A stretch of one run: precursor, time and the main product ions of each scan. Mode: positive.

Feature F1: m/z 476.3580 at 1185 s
72.963 13
149.022 57
167.026 46
199.253 14
221.048 77
225.045 83
226.992 14
238.985 100
280.952 17
295.113 70
299.085 94
313.008 13
347.159 67
355.065 13
369.136 73
381.377 46
403.299 46
459.384 15

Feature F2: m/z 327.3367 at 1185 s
57.008 18
69.033 10
71.007 19
73.007 7
82.960 7
85.002 8
91.043 8
95.092 6
97.047 6
98.978 13
111.126 9
123.140 8
221.088 69
224.926 20
225.251 18
233.952 7
239.132 100
310.287 12

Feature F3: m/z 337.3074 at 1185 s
54.970 30
56.934 100
67.009 23
69.063 50
71.067 58
80.972 71
87.060 38
95.016 65
97.085 42
109.055 62
123.135 48
135.145 26
151.017 24
220.969 24
249.158 47
277.200 45
281.303 36
319.202 56

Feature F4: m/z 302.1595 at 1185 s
57.011 9
68.994 3
70.959 6
85.083 3
93.053 4
95.047 3
99.061 100
102.099 19
106.983 3
108.961 3
123.061 6
133.025 4
141.033 4
163.043 4
201.863 3
202.225 4
213.147 13
284.345 4

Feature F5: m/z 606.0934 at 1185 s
67.064 5
85.025 17
128.001 29
184.021 100
284.806 4
359.978 4
386.130 4
447.174 4
453.364 5
477.129 5
489.345 4
505.701 5
545.389 7
545.736 6
563.810 7
564.136 5
588.246 6
589.169 4

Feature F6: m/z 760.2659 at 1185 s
68.964 3
71.019 6
81.044 15
83.056 5
85.043 7
95.112 18
97.071 3
128.120 3
137.113 7
155.127 35
184.071 10
221.236 3
238.196 3
239.226 43
256.287 6
264.242 8
282.231 100
300.195 5

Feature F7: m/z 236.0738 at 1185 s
56.023 11
57.021 31
57.994 9
71.043 3
76.899 9
95.008 51
96.044 3
104.071 14
105.083 7
107.008 4
133.088 9
134.019 3
140.918 55
158.992 6
179.057 10
180.113 25
218.168 4
219.074 100

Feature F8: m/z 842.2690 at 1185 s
123.101 8
124.865 7
184.112 68
264.253 7
286.316 100
291.267 8
321.083 13
363.256 7
571.850 7
584.105 10
599.121 7
614.008 14
614.344 8
628.044 20
644.181 29
670.112 18
683.960 20
824.772 7

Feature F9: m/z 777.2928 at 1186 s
81.005 4
95.098 6
155.093 15
184.086 25
184.995 4
239.247 28
264.279 4
282.188 100
300.263 5
442.843 4
469.894 5
476.131 5
485.786 5
511.837 14
515.833 8
543.969 5
607.082 8
717.049 6

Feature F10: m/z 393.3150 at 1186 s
57.001 12
71.010 10
72.010 3
95.003 2
108.991 3
148.968 26
150.019 24
150.998 17
167.946 3
201.172 4
215.158 4
253.161 36
267.256 2
281.159 3
309.320 100
365.322 5

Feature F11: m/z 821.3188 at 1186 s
81.017 42
122.988 48
149.097 36
153.107 41
183.878 82
238.221 36
247.183 72
265.278 90
281.114 43
310.336 48
397.905 37
439.418 35
460.449 37
468.844 48
515.900 55
638.418 100
638.802 43
786.316 59

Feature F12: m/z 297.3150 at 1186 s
55.038 33
57.009 70
68.966 41
70.996 28
72.928 24
81.031 19
83.040 29
91.001 20
95.051 20
97.082 34
111.086 16
121.050 19
133.029 22
224.974 37
226.056 27
227.034 100
279.227 30
282.821 17

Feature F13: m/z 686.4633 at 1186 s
91.061 15
119.062 36
133.089 18
149.155 9
184.176 9
223.154 8
225.039 11
225.942 8
239.132 10
279.030 11
355.276 13
356.119 8
357.142 9
359.115 20
361.073 21
429.091 11
431.059 32
571.683 100

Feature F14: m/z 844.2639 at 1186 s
101.928 25
183.968 96
240.108 26
323.274 76
348.236 30
398.322 28
432.993 50
441.982 25
459.207 32
540.620 28
589.806 100
590.169 59
605.054 37
642.073 29
643.965 40
661.341 43
764.194 24
786.377 33

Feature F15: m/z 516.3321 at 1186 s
88.085 10
100.092 8
109.034 5
121.041 4
122.973 3
125.044 7
183.980 4
203.034 3
301.062 4
346.923 7
347.228 7
361.395 3
403.147 62
413.278 22
417.059 5
441.251 4
459.230 100
497.413 7

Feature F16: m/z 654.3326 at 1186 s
175.186 3
183.990 3
247.210 3
295.213 3
375.739 3
427.693 4
506.206 3
525.179 21
526.932 6
542.310 4
553.922 7
581.246 100
581.766 9
583.581 7
598.260 3
636.487 9
636.942 6
637.350 76

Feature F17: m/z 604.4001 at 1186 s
83.041 24
97.086 11
104.043 11
109.111 12
126.080 15
159.102 11
183.984 34
319.043 12
469.301 22
476.184 15
487.527 44
489.941 27
519.395 19
525.562 17
531.495 11
543.457 100
586.564 14
587.421 43

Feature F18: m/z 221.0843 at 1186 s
44.905 4
56.965 7
73.007 26
74.052 4
75.015 11
81.036 4
82.957 3
88.996 3
91.087 25
95.070 4
96.970 3
107.087 4
121.062 8
148.998 100
177.073 9
195.197 3
205.210 3
209.063 8

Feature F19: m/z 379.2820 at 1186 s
57.050 21
69.001 24
70.931 23
81.005 22
83.093 28
95.114 43
97.134 34
98.951 100
111.035 24
137.117 26
143.074 22
151.162 17
165.101 16
232.024 35
250.042 44
267.168 23
322.996 22
361.279 33

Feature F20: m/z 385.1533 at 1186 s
73.095 29
74.083 14
90.992 32
99.065 16
149.018 31
167.034 18
169.050 15
223.004 29
225.006 77
225.961 20
227.094 100
239.085 33
241.014 39
296.913 16
299.062 30
301.101 28
331.127 29
369.337 18

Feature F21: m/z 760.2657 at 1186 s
70.988 6
81.045 14
83.070 5
85.003 7
95.098 21
109.116 7
137.095 6
155.103 38
156.039 13
184.059 50
185.115 9
239.189 42
240.263 52
256.180 6
265.169 6
282.211 61
283.238 100
300.125 9

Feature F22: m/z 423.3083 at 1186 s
56.963 12
71.035 9
83.022 7
85.108 15
89.020 10
95.072 10
99.118 100
109.028 12
133.065 15
171.004 9
239.206 9
283.268 7
364.362 15
367.425 8
368.205 41
368.785 8
406.292 13
407.340 23

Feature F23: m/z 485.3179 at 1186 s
102.138 3
184.146 3
202.109 2
317.088 12
373.212 92
428.831 3
429.257 100

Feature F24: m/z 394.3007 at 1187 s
56.902 17
71.034 9
85.011 5
89.010 6
148.932 9
150.041 11
150.952 15
151.983 6
195.051 5
197.140 4
201.883 5
253.274 9
254.173 32
309.224 20
310.341 100
334.355 4
338.266 7
366.382 4

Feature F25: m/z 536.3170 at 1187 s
81.004 3
102.075 3
149.029 7
166.989 6
183.004 3
210.971 5
221.099 3
223.079 4
231.056 7
239.050 4
268.968 4
281.087 10
286.339 100
299.063 45
344.990 5
358.955 7
415.057 13
503.095 5

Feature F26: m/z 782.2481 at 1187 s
86.032 5
184.069 100
185.051 14
202.994 2
260.318 2
390.276 2
393.184 4
413.042 3
413.369 8
528.267 2

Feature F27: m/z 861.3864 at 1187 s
74.067 47
81.039 7
88.049 4
95.078 10
109.017 6
123.057 4
184.044 12
227.088 6
266.207 7
267.207 6
282.326 19
283.257 16
310.307 100
403.402 5
435.228 5
528.891 5
738.020 4
816.178 5

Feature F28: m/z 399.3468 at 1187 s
56.972 4
71.056 3
85.090 2
87.018 90
105.027 18
249.090 2
314.369 100
382.434 2

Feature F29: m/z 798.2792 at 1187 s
104.030 3
148.890 3
184.018 100
277.171 4
301.002 3
327.097 2
328.198 2
380.125 2
412.972 2
441.411 30
532.224 2
539.496 2
552.100 2
615.640 9
705.080 2
780.537 9

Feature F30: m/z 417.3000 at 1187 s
56.980 12
69.010 10
71.105 13
80.978 5
83.003 6
87.101 8
109.059 8
119.049 35
120.151 22
121.084 10
123.039 6
125.144 5
135.125 5
149.021 29
249.065 9
305.159 42
361.199 100
400.283 6

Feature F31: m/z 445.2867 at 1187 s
57.038 13
71.051 15
72.983 18
91.071 19
139.096 13
149.043 23
167.046 13
185.109 23
186.099 14
203.132 100
204.063 58
225.067 9
233.186 13
239.101 9
340.976 12
358.932 81
389.237 10
427.273 17

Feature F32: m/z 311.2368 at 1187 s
54.984 8
57.010 24
69.067 13
71.046 12
73.010 19
81.069 6
83.105 9
85.004 9
91.038 16
95.079 8
97.098 8
111.116 5
199.095 5
221.002 81
225.102 38
227.067 8
239.040 100
255.167 7

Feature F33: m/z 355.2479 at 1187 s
56.950 19
69.068 5
71.085 8
73.007 57
81.065 5
85.104 6
88.085 8
91.045 60
97.009 7
109.090 10
123.089 6
141.110 6
149.065 5
165.193 5
249.178 11
267.052 5
268.890 15
284.983 100

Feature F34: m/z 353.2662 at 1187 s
54.942 25
56.930 39
69.072 8
83.032 29
85.075 10
95.080 10
97.026 8
99.074 16
100.081 13
101.038 100
111.063 79
123.165 8
129.033 30
147.003 7
241.089 25
279.203 7
297.147 22
335.256 12

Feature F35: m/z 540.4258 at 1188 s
102.105 2
123.113 17
133.073 3
283.241 11
300.195 3
340.314 100
366.295 4
540.433 65

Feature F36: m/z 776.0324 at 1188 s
183.999 28
357.011 19
384.854 46
426.730 67
441.763 29
468.801 56
475.960 21
510.922 100
514.802 48
538.015 19
542.837 72
553.087 16
564.898 18
578.979 44
591.734 26
605.983 45
715.800 24
716.150 35

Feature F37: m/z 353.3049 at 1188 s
54.968 38
57.017 44
69.082 13
70.940 17
81.059 7
83.020 30
95.042 7
97.098 11
99.048 11
100.108 10
101.101 100
111.079 84
123.063 9
129.057 52
147.047 13
241.059 15
297.176 20
335.295 13

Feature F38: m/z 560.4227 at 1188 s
88.115 11
102.118 100
380.406 2

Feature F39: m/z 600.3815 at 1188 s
88.109 13
123.092 2
133.051 3
142.115 100
347.189 20
403.099 8
403.660 3
453.326 3
459.353 3

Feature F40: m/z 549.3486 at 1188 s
133.010 5
147.974 6
175.945 12
183.779 4
194.206 4
196.024 60
214.013 7
216.070 100
236.026 87
254.065 82
314.236 9
380.923 4
437.079 6
437.407 8
493.313 8
513.351 3
531.332 12
531.668 5

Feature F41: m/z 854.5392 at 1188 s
86.074 8
124.989 3
184.023 100
222.026 7
354.121 4
368.360 8
369.387 11
370.361 6
371.288 2
404.184 2
550.294 3
650.355 2
652.567 3
653.586 2
654.465 4

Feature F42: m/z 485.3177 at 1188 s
56.943 3
60.030 14
102.111 5
177.127 2
184.209 2
185.135 2
202.090 2
317.266 3
318.034 5
345.408 3
373.253 10
374.265 38
374.846 2
429.231 12
430.311 100
433.241 2

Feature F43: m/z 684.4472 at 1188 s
71.033 11
73.079 12
119.068 58
129.001 10
133.050 24
148.952 36
167.032 10
221.063 16
239.119 28
285.058 9
298.953 30
341.013 24
354.851 28
355.201 31
358.966 100
385.266 13
429.147 54
569.411 16

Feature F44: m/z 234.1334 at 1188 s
54.998 10
57.007 8
70.938 6
80.869 5
83.022 15
89.063 13
101.067 21
111.061 43
129.064 43
146.904 14
155.027 78
173.043 100
178.906 4
191.942 5
199.035 12
205.947 7
216.196 6
217.054 100

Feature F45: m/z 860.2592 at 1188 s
80.942 15
83.006 10
85.008 17
95.048 13
97.121 9
109.025 8
184.061 28
198.009 7
237.917 6
239.113 7
256.223 13
281.906 7
282.250 100
456.662 6
499.854 8
562.254 8
623.898 8
687.936 7

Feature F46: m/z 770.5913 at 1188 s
70.981 4
80.968 7
83.004 14
95.094 7
104.045 5
111.117 7
182.189 4
184.036 76
267.172 5
301.090 6
310.312 11
368.410 10
413.396 100
477.349 3
489.762 7
574.137 6
585.607 3
657.352 5

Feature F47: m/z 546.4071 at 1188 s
70.988 3
74.043 5
86.001 5
88.072 100
88.942 4
102.111 6
104.076 32
133.020 6
146.872 3
159.022 5
184.031 25
301.131 4
374.404 9
392.313 7
392.728 3
487.216 30
490.313 4
528.392 13

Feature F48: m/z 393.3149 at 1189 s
56.973 17
71.042 6
85.034 7
89.015 6
94.967 5
102.080 7
123.032 5
148.992 7
150.078 8
151.030 13
202.067 8
253.106 12
254.128 39
309.165 18
310.335 100
311.232 6
366.214 7
376.320 5

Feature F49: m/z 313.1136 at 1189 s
56.960 4
90.977 100
99.058 4
148.975 46
224.959 3

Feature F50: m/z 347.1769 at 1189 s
57.015 22
95.047 5
235.066 100
291.148 62

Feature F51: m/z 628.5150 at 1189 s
70.981 34
85.109 31
88.946 100
132.995 84
165.089 61
177.045 24
209.024 37
225.007 24
291.211 57
327.048 38
327.380 37
355.055 58
359.266 99
368.368 29
453.393 50
481.446 90
485.415 88
611.556 24

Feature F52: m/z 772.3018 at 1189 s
69.055 17
71.045 6
74.003 7
83.073 17
85.058 7
97.048 17
111.131 9
140.051 4
154.134 3
168.067 3
184.092 6
268.284 30
294.324 24
490.085 100
534.032 41
660.142 3
674.212 4
728.339 5

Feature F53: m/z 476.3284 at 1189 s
149.050 18
167.061 17
221.086 27
222.088 21
225.060 23
226.052 22
239.131 26
240.063 25
295.080 14
296.021 27
299.054 21
300.010 29
347.143 35
348.187 100
370.126 32
382.341 18
404.243 67
460.313 27

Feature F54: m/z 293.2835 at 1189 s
54.982 12
56.971 24
69.007 20
71.052 11
81.060 15
85.117 19
95.058 21
97.118 19
101.111 27
107.142 13
109.097 13
111.079 9
121.144 8
123.052 100
148.976 22
181.231 10
195.109 20
275.218 9

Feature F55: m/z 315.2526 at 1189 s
55.025 31
57.022 91
60.958 32
61.943 100
68.981 23
73.965 22
81.058 27
85.025 28
91.083 32
92.076 19
97.092 26
111.114 19
139.059 64
149.015 26
159.050 18
185.101 24
203.125 71
226.118 29

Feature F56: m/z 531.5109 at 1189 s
57.045 3
104.143 9
105.026 4
119.043 4
184.043 8
185.059 5
215.112 3
269.090 3
276.906 4
277.273 100
291.142 8
347.178 39
385.097 4
403.309 15
419.083 7
441.262 9
475.304 11
513.402 6

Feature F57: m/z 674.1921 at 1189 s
69.043 11
71.040 3
73.932 7
83.052 17
97.108 24
111.054 5
126.077 2
140.046 2
170.164 16
184.004 3
196.151 7
214.227 5
267.279 2
310.282 4
490.048 100
534.007 36
630.220 6

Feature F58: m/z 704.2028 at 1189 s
66.966 15
81.058 26
83.107 27
95.087 67
97.046 12
98.007 13
100.117 5
112.068 10
123.048 18
126.079 8
163.071 5
165.095 8
182.134 25
183.996 6
191.141 6
208.161 63
226.202 100
244.189 5

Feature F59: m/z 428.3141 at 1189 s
56.971 13
121.130 13
139.151 30
140.099 17
185.126 25
186.116 15
203.048 92
204.031 56
214.998 10
228.977 25
229.988 23
266.024 12
280.110 9
282.064 13
286.305 66
297.052 10
298.002 17
428.318 100

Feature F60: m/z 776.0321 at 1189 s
282.278 53
357.896 31
384.777 24
400.765 28
441.816 32
469.836 64
475.866 21
484.786 46
510.617 22
511.875 100
515.819 31
516.217 22
527.032 20
543.915 47
579.463 22
579.965 67
606.904 36
717.037 69

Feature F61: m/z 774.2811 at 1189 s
83.055 12
85.075 11
95.045 12
97.015 9
113.111 17
184.069 100
185.096 13
239.183 8
310.242 30
311.241 78
425.754 9
440.840 8
509.766 9
513.924 15
541.827 10
578.030 10
604.966 16
715.205 8

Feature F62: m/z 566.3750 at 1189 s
88.068 12
95.109 15
102.120 14
104.039 17
133.121 8
184.117 11
195.993 14
216.075 68
235.919 39
236.249 33
254.011 100
366.203 24
493.447 10
507.487 12
513.168 11
531.544 10
548.354 13
549.043 9

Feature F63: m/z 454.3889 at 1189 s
57.954 5
69.091 5
71.009 6
76.041 5
81.050 6
83.010 6
85.058 8
97.104 6
123.111 27
130.112 42
142.054 6
159.988 14
170.101 5
188.203 79
239.268 13
297.181 4
394.466 100
436.398 6

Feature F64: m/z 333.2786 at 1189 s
81.056 74
93.105 45
95.107 75
97.078 58
109.112 51
119.039 57
121.079 100
123.070 62
133.027 71
135.058 62
147.048 58
149.068 81
161.115 44
163.038 44
203.127 92
245.283 53
269.262 57
287.263 64

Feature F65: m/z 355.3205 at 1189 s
56.976 32
81.087 11
83.088 7
85.055 9
91.060 55
95.031 37
109.112 9
111.070 7
123.135 10
141.186 9
158.964 9
165.015 7
249.149 14
267.223 11
269.151 8
284.971 100
299.157 10
337.410 8

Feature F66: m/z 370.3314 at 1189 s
57.005 9
71.036 8
75.063 100
91.072 9
123.122 12
142.975 7
149.059 58
150.005 42
166.993 62
168.007 37
202.044 13
281.081 7
282.244 16
284.143 8
299.068 27
300.113 77
308.230 15
352.270 8

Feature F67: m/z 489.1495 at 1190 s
105.026 7
123.009 3
265.156 3
321.134 20
377.241 100
411.080 4
433.301 34

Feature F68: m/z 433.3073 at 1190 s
56.958 10
68.987 4
83.062 6
85.065 9
95.127 7
109.078 5
119.093 73
120.034 32
123.134 7
135.069 26
136.103 10
149.032 18
264.715 4
265.060 15
321.120 61
377.181 100
415.079 5
415.395 7

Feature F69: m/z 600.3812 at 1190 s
87.998 29
102.106 59
123.107 11
132.881 18
142.126 100
143.182 23
201.032 30
261.093 12
341.048 12
347.280 18
377.292 10
401.033 18
487.421 16
489.377 28
527.226 18
545.082 12
565.348 15
583.417 35

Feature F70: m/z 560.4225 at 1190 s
88.092 32
95.096 13
102.124 100
103.090 29
132.996 21
149.060 8
251.121 11
307.001 9
307.309 8
393.267 8
427.522 8
431.460 9
433.372 9
449.121 15
501.294 10
505.427 18
525.464 13
543.377 13

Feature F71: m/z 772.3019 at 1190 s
68.954 23
71.072 8
73.936 10
82.998 26
84.028 7
97.043 19
98.120 11
184.116 13
268.327 18
269.276 25
294.358 11
295.291 29
490.050 100
491.020 73
533.986 29
534.516 7
535.088 28
729.331 7

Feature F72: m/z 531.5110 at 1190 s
74.068 11
104.117 3
118.963 4
185.032 3
277.326 99
278.346 100
290.965 4
292.074 4
347.191 10
348.281 21
403.146 7
404.230 5
420.291 6
442.236 6
476.276 7
497.373 5
514.383 4
515.390 3

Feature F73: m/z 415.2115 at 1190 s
71.012 2
73.012 2
85.037 2
111.009 2
119.111 100
120.086 57
135.088 2
202.208 2

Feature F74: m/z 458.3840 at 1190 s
56.953 7
70.982 8
88.078 8
89.039 8
109.054 21
119.155 6
121.010 15
127.096 100
135.145 7
139.131 11
153.042 21
181.017 61
185.021 7
199.054 44
203.089 46
308.329 39
315.146 13
402.299 22

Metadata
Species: Homo sapiens
MS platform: Orbitrap Eclipse
Material: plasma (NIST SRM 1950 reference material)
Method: MS/MS in quadrupole linear ion trap
Data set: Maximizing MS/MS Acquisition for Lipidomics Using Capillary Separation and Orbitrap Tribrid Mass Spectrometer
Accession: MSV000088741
